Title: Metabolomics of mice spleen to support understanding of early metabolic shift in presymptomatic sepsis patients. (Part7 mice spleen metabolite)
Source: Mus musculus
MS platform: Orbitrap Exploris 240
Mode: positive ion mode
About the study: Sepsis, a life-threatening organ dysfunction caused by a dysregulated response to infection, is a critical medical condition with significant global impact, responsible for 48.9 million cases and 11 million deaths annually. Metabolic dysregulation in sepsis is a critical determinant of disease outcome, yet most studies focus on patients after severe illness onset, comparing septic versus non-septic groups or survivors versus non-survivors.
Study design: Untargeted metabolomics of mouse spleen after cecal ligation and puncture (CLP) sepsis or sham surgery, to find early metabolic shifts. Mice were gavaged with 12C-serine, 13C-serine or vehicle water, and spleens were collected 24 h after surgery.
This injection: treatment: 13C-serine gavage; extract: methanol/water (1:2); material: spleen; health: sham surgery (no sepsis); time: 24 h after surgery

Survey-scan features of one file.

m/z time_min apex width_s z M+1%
174.058 6.77 5.6e5 3 - -
773.776 6.77 5.1e5 3 3 114
158.081 6.77 4.4e5 3 - -
315.105 6.77 4.4e5 5 - -
662.294 6.77 3.9e5 3 - -
379.195 6.77 3.9e5 3 - -
310.149 6.77 3.6e5 5 - -
233.102 6.77 3.3e5 5 - -
532.329 6.77 2.9e5 3 - -
699.404 6.77 2.7e5 3 1 37
564.359 6.78 1.8e6 3 1 25
605.406 6.78 1.5e6 3 2 68
193.143 6.78 8.7e5 5 - -
587.377 6.78 4.9e5 3 - -
403.940 6.78 3.9e5 3 3 62
117.091 6.78 3.8e5 5 - -
525.764 6.78 3.7e5 3 2 49
574.349 6.78 3.5e5 3 3 109
360.192 6.78 3.2e5 3 - -
401.276 6.79 2.0e6 3 1 20
355.138 6.79 1.3e6 3 1 16
333.156 6.79 1.2e6 3 - -
444.277 6.79 1.1e6 3 2 48
527.753 6.79 9.8e5 3 2 54
413.276 6.79 7.5e5 3 - -
572.814 6.79 7.2e5 3 2 57
423.258 6.79 6.5e5 3 - -
707.421 6.79 6.1e5 3 2 92
435.257 6.79 5.5e5 3 - -
215.125 6.79 4.9e5 5 - -
471.949 6.79 4.2e5 3 3 73
385.245 6.79 4.0e5 5 - -
796.989 6.79 3.9e5 3 2 89
474.282 6.79 3.2e5 3 - -
299.139 6.80 1.6e6 3 - -
483.964 6.80 7.5e5 3 3 86
347.171 6.80 7.4e5 3 - -
725.442 6.80 3.7e5 2 - -
369.153 6.80 2.8e5 3 - -
427.292 6.80 2.8e5 5 - -
295.129 6.81 9.9e5 3 - -
352.221 6.81 8.8e5 3 - -
496.313 6.81 8.6e5 3 - -
684.414 6.81 6.7e5 3 - -
679.875 6.81 5.9e5 3 2 75
387.297 6.81 5.8e5 4 - -
684.750 6.81 3.7e5 3 3 76
199.144 6.81 3.1e5 3 - -
350.171 6.81 3.0e5 3 - -
340.163 6.81 2.7e5 3 - -
415.303 6.83 1.4e6 3 - -
86.096 6.83 1.2e6 5 - -
660.602 6.83 9.0e5 3 2 51
433.245 6.83 8.3e5 3 - -
573.283 6.83 7.3e5 3 2 61
372.189 6.83 6.7e5 3 - -
660.351 6.83 6.2e5 3 2 117
683.909 6.83 4.6e5 3 - -
455.227 6.83 3.9e5 3 - -
880.130 6.83 3.4e5 3 3 107
688.850 6.83 3.0e5 3 2 84
249.127 6.84 2.6e6 3 1 11
465.213 6.84 2.4e6 3 1 25
210.110 6.84 1.6e6 3 - -
523.349 6.84 1.5e6 2 1 28
608.384 6.84 1.2e6 3 1 28
316.223 6.84 1.1e6 3 - -
132.102 6.84 8.7e5 5 - -
730.762 6.84 7.9e5 3 3 116
350.207 6.84 7.4e5 3 - -
188.128 6.84 6.9e5 3 - -
271.108 6.84 3.7e5 3 - -
605.321 6.84 3.0e5 3 - -
332.218 6.84 3.0e5 3 - -
152.107 6.84 3.0e5 3 - -
549.301 6.84 2.9e5 3 - -
727.102 6.84 2.8e5 3 3 99
432.307 6.84 2.7e5 3 - -
504.302 6.84 2.7e5 3 - -
202.144 6.84 2.6e5 4 - -
755.897 6.85 2.6e6 3 2 137
579.315 6.85 1.5e6 3 - -
466.291 6.85 7.2e5 3 - -
95.085 6.85 5.8e5 6 - -
317.126 6.85 5.7e5 3 - -
120.081 6.85 5.4e5 3 - -
702.455 6.85 5.0e5 3 - -
379.095 6.85 4.9e5 3 - -
905.511 6.85 4.9e5 3 2 124
605.120 6.85 3.2e5 3 - -
232.154 6.85 3.2e5 3 - -
153.091 6.85 3.1e5 5 - -
141.091 6.85 3.1e5 4 - -
123.080 6.85 2.8e5 4 - -
761.895 6.85 2.6e5 3 - -
290.150 6.86 1.5e6 3 - -
692.862 6.86 1.1e6 3 2 42
709.874 6.86 7.8e5 3 - -
302.207 6.86 7.4e5 3 - -
709.623 6.86 6.9e5 3 - -
359.229 6.86 5.3e5 7 - -
500.356 6.86 4.8e5 3 - -
312.132 6.86 4.4e5 3 - -
709.372 6.86 4.3e5 3 - -
351.731 6.86 4.2e5 3 - -
923.481 6.86 4.0e5 3 - -
923.815 6.86 2.9e5 2 - -
324.190 6.86 2.7e5 3 - -
553.276 6.86 2.7e5 3 - -
172.133 6.87 2.0e6 5 1 10
342.239 6.87 1.9e6 3 1 20
487.259 6.87 1.6e6 3 2 51
226.141 6.87 1.1e6 4 1 11
155.107 6.87 1.1e6 4 - -
652.412 6.87 7.8e5 3 - -
692.612 6.87 5.9e5 3 2 127
173.117 6.87 4.7e5 4 - -
472.325 6.87 4.0e5 4 - -
320.160 6.87 4.0e5 3 - -
773.907 6.88 1.4e6 3 2 49
194.115 6.88 5.4e5 4 - -
831.126 6.88 4.1e5 3 3 170
520.764 6.88 4.1e5 3 - -
326.709 6.88 3.7e5 3 - -
109.101 6.88 3.7e5 9 - -
623.847 6.88 3.4e5 3 - -
619.814 6.88 2.7e5 3 - -
316.166 6.89 2.7e6 3 1 17
352.166 6.89 1.1e6 3 - -
773.657 6.89 8.7e5 3 2 135
488.637 6.89 5.7e5 3 - -
364.223 6.89 5.1e5 3 - -
564.642 6.89 2.9e5 3 3 100
547.266 6.90 2.5e6 3 1 30
200.128 6.90 1.4e6 3 - -
274.137 6.90 1.3e6 3 2 26
331.163 6.90 1.3e6 3 1 16
411.200 6.90 4.5e5 3 - -
389.218 6.90 4.1e5 3 - -
740.458 6.90 3.8e5 5 2 95
140.107 6.90 3.8e5 3 - -
686.883 6.90 3.0e5 3 2 50
553.360 6.91 1.3e6 3 - -
564.282 6.91 7.7e5 3 1 36
696.438 6.91 7.0e5 3 - -
348.722 6.91 5.1e5 2 - -
619.347 6.91 5.0e5 3 - -
173.081 6.91 3.8e5 3 - -
234.133 6.91 2.9e5 3 - -
283.142 6.93 1.8e6 4 1 12
72.081 6.93 1.6e6 3 - -
589.290 6.93 1.4e6 3 - -
608.681 6.93 1.4e6 3 3 100
185.165 6.93 5.8e5 3 - -
557.333 6.93 5.3e5 4 - -
373.245 6.93 3.9e5 5 - -
72.082 6.93 3.5e5 3 - -
413.098 6.93 3.3e5 4 - -
374.228 6.93 3.2e5 4 - -
348.195 6.94 1.1e6 3 - -
679.345 6.94 8.0e5 3 1 37
588.434 6.94 5.9e5 4 - -
701.327 6.94 5.8e5 3 - -
370.177 6.94 5.7e5 3 - -
842.629 6.94 3.5e5 3 - -
865.634 6.94 3.1e5 3 - -
825.222 6.94 3.0e5 3 - -
766.925 6.95 1.7e6 3 2 50
613.741 6.95 1.6e6 3 - -
613.942 6.95 1.5e6 3 - -
767.176 6.95 1.5e6 3 - -
276.180 6.95 1.3e6 3 - -
750.862 6.95 1.3e6 3 2 72
365.147 6.95 9.8e5 3 - -
766.675 6.95 9.1e5 3 1 50
614.143 6.95 8.2e5 3 - -
613.541 6.95 8.2e5 3 1 21
500.910 6.95 6.0e5 3 3 66
379.249 6.95 5.8e5 3 2 40
591.586 6.95 5.2e5 3 - -
614.343 6.95 4.9e5 3 - -
788.112 6.95 4.8e5 3 3 171
498.804 6.95 4.7e5 5 2 47
773.131 6.95 4.3e5 3 - -
370.736 6.95 4.0e5 3 - -
511.953 6.95 2.9e5 3 - -
607.923 6.96 2.1e6 3 - -
608.124 6.96 1.9e6 3 - -
784.904 6.96 1.3e6 3 2 59
608.324 6.96 1.2e6 3 - -
607.723 6.96 1.1e6 3 - -
784.654 6.96 9.2e5 3 2 121
478.266 6.96 7.7e5 3 - -
608.525 6.96 5.8e5 3 - -
765.397 6.96 5.5e5 3 - -
765.147 6.96 5.1e5 3 2 63
294.179 6.96 4.9e5 3 - -
227.175 6.96 4.2e5 3 - -
84.434 6.96 3.4e5 3 - -
773.382 6.96 2.9e5 3 - -
